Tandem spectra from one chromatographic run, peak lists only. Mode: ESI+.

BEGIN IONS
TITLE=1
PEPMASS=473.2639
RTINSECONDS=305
59.0625 13
88.1138 1
301.1409 5
305.1006 2
361.1448 1
413.2621 22
414.2742 4
417.1494 5
417.1750 2
438.3549 1
456.3777 5
456.4018 2
473.2649 100
END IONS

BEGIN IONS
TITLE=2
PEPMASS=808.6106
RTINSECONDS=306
184.0722 13
496.3399 5
514.4525 2
623.5070 10
649.5157 4
667.5248 6
677.4670 2
697.5143 3
697.5397 4
749.4354 3
749.5171 3
750.5645 100
764.4651 3
808.6124 30
END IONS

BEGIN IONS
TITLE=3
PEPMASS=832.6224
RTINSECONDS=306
184.0734 10
413.2650 4
441.3055 4
624.3903 5
647.5034 18
691.4357 3
691.5155 3
697.5201 3
750.5107 3
756.5516 4
772.4447 5
772.4664 3
774.4908 3
774.5652 100
END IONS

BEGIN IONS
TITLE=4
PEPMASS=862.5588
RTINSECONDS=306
361.2726 8
363.2893 47
385.2738 42
387.2896 10
673.5267 2
785.5015 2
804.5470 2
804.5729 3
804.6037 9
827.4998 4
827.5309 7
845.5085 14
845.5457 11
862.5692 100
END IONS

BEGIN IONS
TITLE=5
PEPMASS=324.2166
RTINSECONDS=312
88.1184 2
139.0115 4
149.0215 56
205.0833 30
241.1600 5
279.1508 17
279.1646 22
279.1845 4
282.1876 1
307.1864 4
324.2167 100
END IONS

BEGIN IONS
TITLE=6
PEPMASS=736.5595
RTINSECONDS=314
184.0719 18
595.4625 1
677.4238 1
678.5071 100
736.5494 50
END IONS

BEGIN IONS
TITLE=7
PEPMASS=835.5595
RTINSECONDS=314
184.0744 4
219.1755 8
308.1226 4
336.1911 3
364.1885 15
526.2881 9
582.3531 6
744.4632 5
750.5052 3
775.4828 3
776.5560 3
776.5895 5
777.5865 46
835.5588 100
END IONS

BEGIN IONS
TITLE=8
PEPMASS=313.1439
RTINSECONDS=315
57.0727 4
91.0555 62
121.0285 3
149.0224 100
149.0431 5
205.0858 29
212.0959 3
212.1226 3
239.0719 8
277.2135 4
285.2491 4
295.2179 1
296.1996 7
313.1412 64
END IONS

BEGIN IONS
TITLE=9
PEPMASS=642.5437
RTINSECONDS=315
59.0627 16
294.2910 3
313.2838 9
331.1365 25
355.0775 6
387.1990 20
467.3958 6
625.3961 17
625.4273 55
642.5345 100
END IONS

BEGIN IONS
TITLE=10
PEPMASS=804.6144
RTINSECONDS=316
184.0729 14
185.0734 1
186.0798 1
339.2882 1
340.2923 1
385.2706 1
386.2766 1
413.2607 3
414.2685 3
717.5140 1
786.5178 2
786.6062 1
802.0933 1
804.6107 100
END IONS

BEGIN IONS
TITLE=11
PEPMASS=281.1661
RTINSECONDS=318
65.0407 2
84.0811 2
121.0238 3
122.0337 2
123.0304 3
149.0237 47
150.0259 69
151.0268 100
160.9969 1
205.0887 5
206.0870 9
207.0906 18
248.9815 3
281.1642 24
END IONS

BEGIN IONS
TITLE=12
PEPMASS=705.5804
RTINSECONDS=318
86.0966 1
124.9989 3
184.0722 100
185.0752 29
703.2687 5
END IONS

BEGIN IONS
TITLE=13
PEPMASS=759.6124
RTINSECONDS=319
184.0701 21
363.2870 4
364.2936 7
573.5057 4
574.4852 23
576.4750 3
600.5211 5
617.5214 4
618.4501 3
618.5195 10
640.4651 4
699.5448 42
701.5642 100
741.5294 3
END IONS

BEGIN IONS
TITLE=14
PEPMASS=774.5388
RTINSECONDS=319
184.0721 36
337.2718 2
339.2892 1
340.2881 4
496.3371 5
591.4955 3
716.5225 100
756.5596 13
772.0955 3
END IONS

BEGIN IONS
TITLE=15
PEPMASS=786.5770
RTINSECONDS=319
184.0721 16
339.2861 1
601.5190 1
627.5297 3
645.5472 13
726.4960 2
728.5229 100
768.5387 2
786.5695 83
END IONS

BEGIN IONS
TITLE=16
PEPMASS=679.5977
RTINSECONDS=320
125.0003 2
184.0730 100
185.0760 34
186.0777 14
677.4083 2
END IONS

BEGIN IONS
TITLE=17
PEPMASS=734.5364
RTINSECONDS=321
184.0728 4
311.2609 1
313.2729 1
339.2867 31
462.3013 1
480.3127 2
549.4872 41
575.4964 5
593.5068 2
676.5048 1
676.5386 3
716.5349 1
732.1961 1
734.5374 100
END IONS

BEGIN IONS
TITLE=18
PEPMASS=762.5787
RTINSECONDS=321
184.0723 14
621.5450 2
704.5240 100
762.5748 28
END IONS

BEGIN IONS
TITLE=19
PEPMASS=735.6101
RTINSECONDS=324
184.0733 23
185.0735 1
339.2874 4
339.3007 1
340.2955 6
549.4874 8
550.4902 62
552.4610 2
576.5116 1
594.4645 2
595.4636 1
676.5034 1
677.5585 100
END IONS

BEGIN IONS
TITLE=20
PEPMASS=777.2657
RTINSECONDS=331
281.0506 52
341.0184 42
342.0205 29
355.0720 89
356.0694 89
371.1034 100
372.1014 91
429.0901 42
430.0876 55
445.1186 44
446.1219 54
504.1074 47
719.5449 29
742.2000 72
END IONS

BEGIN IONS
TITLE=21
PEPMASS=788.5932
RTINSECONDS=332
184.0724 12
730.5390 100
788.5907 25
END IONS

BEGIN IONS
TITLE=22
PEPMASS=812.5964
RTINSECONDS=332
184.0726 12
339.2836 1
340.2937 3
341.3001 1
625.5173 3
626.5254 6
627.5251 47
671.5369 2
752.4918 1
752.5219 4
753.5291 1
754.5405 100
END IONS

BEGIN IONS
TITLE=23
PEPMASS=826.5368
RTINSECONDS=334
184.0726 2
621.4778 1
643.4741 11
767.4669 13
768.5480 1
768.5791 1
808.5836 3
826.5421 100
END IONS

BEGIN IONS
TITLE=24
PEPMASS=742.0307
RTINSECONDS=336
146.9785 2
184.0725 49
185.0741 2
547.4771 5
548.4915 2
569.4514 8
570.4583 10
682.4467 2
693.4389 18
694.4243 2
694.4520 12
730.5391 100
731.5433 87
742.0323 26
END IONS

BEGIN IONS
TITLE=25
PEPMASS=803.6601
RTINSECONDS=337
184.0737 15
203.1413 3
219.1734 100
220.1771 78
221.1797 19
413.2669 4
619.4738 2
620.4708 16
730.4758 4
730.5469 3
744.4671 18
786.5353 34
END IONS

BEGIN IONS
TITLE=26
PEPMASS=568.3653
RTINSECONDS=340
327.0730 10
383.1510 17
439.2072 38
495.2646 28
495.3065 2
551.3297 100
END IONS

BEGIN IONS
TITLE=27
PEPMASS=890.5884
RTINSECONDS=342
327.2902 5
385.2720 3
391.3199 4
613.5204 100
832.5834 8
855.5562 1
873.5547 19
890.5830 23
END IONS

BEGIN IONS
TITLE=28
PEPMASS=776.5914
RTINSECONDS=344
184.0728 16
339.2886 8
340.2924 8
718.5398 100
776.5837 52
END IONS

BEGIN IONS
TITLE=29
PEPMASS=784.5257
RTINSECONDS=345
184.0714 44
185.0772 13
186.0777 9
219.1735 18
313.2707 5
599.5054 100
601.5154 10
625.5142 20
643.4791 22
643.5281 25
741.4504 12
752.5204 5
766.5107 4
766.5455 10
END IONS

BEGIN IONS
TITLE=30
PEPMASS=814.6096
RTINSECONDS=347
184.0728 11
673.5118 1
756.5557 100
814.6066 28
END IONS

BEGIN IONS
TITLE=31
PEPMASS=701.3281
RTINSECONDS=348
125.0042 3
184.0723 31
185.0796 3
286.2397 3
299.2565 8
559.4745 19
560.4765 100
END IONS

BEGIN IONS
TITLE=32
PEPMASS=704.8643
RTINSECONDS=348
86.0979 3
125.0000 8
166.0629 1
184.0733 100
185.0759 42
503.5035 1
627.4949 1
686.5703 13
702.3333 6
END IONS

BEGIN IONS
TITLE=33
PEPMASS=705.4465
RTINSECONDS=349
86.0973 1
124.9999 3
184.0733 100
185.0765 45
186.0778 21
687.5728 8
703.3325 3
END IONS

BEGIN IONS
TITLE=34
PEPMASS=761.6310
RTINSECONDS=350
184.0722 20
575.4980 1
576.5092 6
620.4720 1
703.5768 100
END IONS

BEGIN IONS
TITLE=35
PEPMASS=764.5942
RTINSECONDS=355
184.0726 16
579.5259 4
623.5034 18
706.5393 100
END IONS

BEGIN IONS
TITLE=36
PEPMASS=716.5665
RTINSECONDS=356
184.0748 15
252.2697 4
264.2708 21
282.2826 2
506.4988 5
518.4951 29
520.5171 2
536.5072 37
547.4682 2
554.5152 5
573.4863 5
574.4968 8
575.4967 55
698.5612 100
END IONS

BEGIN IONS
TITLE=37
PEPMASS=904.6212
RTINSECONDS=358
339.2898 4
627.5369 100
887.5684 18
END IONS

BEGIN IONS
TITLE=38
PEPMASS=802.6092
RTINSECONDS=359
184.0728 14
219.1760 4
365.3017 2
602.5270 3
647.5036 1
732.5747 1
744.5540 100
785.5133 3
END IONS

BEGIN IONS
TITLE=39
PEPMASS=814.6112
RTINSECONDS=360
184.0737 11
629.5448 3
673.5312 1
754.5395 1
756.5545 100
814.6061 22
END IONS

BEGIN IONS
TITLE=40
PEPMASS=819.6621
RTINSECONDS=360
184.0737 12
339.2885 2
340.2927 2
366.3091 1
732.5539 100
END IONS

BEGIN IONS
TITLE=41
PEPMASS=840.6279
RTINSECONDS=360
184.0738 10
651.5468 1
653.5519 2
655.5634 2
757.5675 3
782.5714 100
840.6274 22
END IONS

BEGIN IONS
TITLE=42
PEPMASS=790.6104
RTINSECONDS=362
184.0728 13
369.3522 5
404.3888 2
649.5121 2
732.5552 100
790.6090 21
END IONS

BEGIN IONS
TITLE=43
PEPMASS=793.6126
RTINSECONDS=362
184.0734 10
185.0761 4
186.0767 2
370.3487 1
371.3683 2
604.5447 6
610.4683 2
652.5183 1
706.5740 3
706.6052 2
734.5643 25
735.5649 100
755.5350 1
782.5694 1
END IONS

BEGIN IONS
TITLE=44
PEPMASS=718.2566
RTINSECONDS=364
125.0016 2
184.0728 100
185.0748 12
313.2759 3
549.4946 4
700.5891 3
END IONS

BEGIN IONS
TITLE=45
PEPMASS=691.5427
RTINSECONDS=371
184.0733 1
549.4887 11
550.4927 100
END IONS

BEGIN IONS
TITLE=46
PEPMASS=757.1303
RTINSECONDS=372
184.0726 100
185.0738 6
476.3465 4
477.3093 3
695.4792 3
721.4310 7
732.5471 17
733.5555 15
754.5330 13
754.5594 10
755.1388 3
755.5037 3
755.5412 14
755.5767 6
END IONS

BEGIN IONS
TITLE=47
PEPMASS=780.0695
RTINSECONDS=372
146.9816 8
184.0722 55
575.4994 25
597.4829 76
597.5076 18
721.4825 100
721.5404 15
721.5822 6
733.5540 8
758.5626 82
758.6159 10
759.5746 94
760.5725 45
780.0595 11
END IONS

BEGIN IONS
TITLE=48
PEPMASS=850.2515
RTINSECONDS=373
223.0646 2
266.9986 3
281.0524 8
341.0171 8
355.0693 29
371.1021 23
429.0852 12
445.1197 14
503.1132 3
519.1461 3
651.5296 2
665.5496 5
815.2172 16
850.2522 100
END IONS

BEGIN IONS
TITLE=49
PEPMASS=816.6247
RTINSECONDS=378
184.0732 12
630.5651 2
631.5573 7
674.5165 1
675.5340 9
758.5716 100
808.5857 2
816.6222 20
END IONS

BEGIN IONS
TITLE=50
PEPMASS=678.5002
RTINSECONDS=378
184.0717 1
267.2058 2
299.2624 2
341.3108 3
355.2866 1
481.4707 1
537.4880 100
625.5126 3
643.5308 13
676.3582 1
678.5099 59
END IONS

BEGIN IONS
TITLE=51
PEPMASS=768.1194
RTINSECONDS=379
146.9842 18
184.0685 6
563.5146 10
585.4901 71
625.5252 8
626.5242 100
627.5323 33
709.4833 73
748.5956 5
758.5504 5
758.5829 10
759.5850 35
760.5752 7
760.5974 6
END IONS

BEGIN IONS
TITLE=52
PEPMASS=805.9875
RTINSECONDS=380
184.0729 23
185.0761 4
623.5034 9
649.5219 16
650.5170 7
746.5553 4
746.5737 9
747.4968 10
747.5780 100
748.5900 5
759.5972 3
784.5892 4
785.5779 6
786.5960 4
END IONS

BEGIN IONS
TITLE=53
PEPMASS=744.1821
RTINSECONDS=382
125.0053 3
184.0721 58
185.0775 7
313.2731 11
314.2799 9
315.2678 7
316.2837 4
549.4929 14
575.5007 43
600.5052 24
601.5035 63
602.5121 100
603.5153 88
727.5486 4
END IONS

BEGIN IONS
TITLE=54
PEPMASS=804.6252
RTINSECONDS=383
184.0721 16
576.5109 1
621.4982 1
649.5202 13
717.5260 1
746.5723 100
END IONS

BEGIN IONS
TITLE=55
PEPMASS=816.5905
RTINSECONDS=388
184.0729 11
342.3047 1
629.5612 2
630.5519 3
631.5565 18
675.5368 100
676.5480 1
756.5635 1
758.5689 12
796.5881 1
814.0309 1
END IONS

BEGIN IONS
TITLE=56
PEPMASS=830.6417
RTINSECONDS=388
184.0733 12
602.5391 1
647.5038 4
747.5714 1
771.4980 5
772.5894 100
END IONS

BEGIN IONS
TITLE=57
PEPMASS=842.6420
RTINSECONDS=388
184.0718 10
655.5546 1
657.5726 2
782.0837 1
784.5897 100
842.6380 24
END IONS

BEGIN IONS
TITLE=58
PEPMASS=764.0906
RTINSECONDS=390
164.0110 3
184.0709 15
185.0729 5
186.0769 7
214.0906 3
253.2572 2
327.2906 2
579.5334 100
601.5150 2
623.5067 44
625.5146 2
721.4657 3
734.5442 3
734.5714 29
END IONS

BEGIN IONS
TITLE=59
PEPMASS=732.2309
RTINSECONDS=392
86.0976 1
125.0013 2
184.0729 100
185.0759 7
590.5206 2
591.5202 6
714.6026 2
END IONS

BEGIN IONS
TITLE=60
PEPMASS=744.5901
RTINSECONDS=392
184.0729 5
601.5203 10
602.5223 16
603.5270 100
END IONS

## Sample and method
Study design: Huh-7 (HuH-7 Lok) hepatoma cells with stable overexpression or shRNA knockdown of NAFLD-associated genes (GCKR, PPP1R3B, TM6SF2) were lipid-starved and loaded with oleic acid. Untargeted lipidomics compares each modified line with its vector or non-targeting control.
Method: positive mode QTOF lipidomics
Run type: pooled QC
Data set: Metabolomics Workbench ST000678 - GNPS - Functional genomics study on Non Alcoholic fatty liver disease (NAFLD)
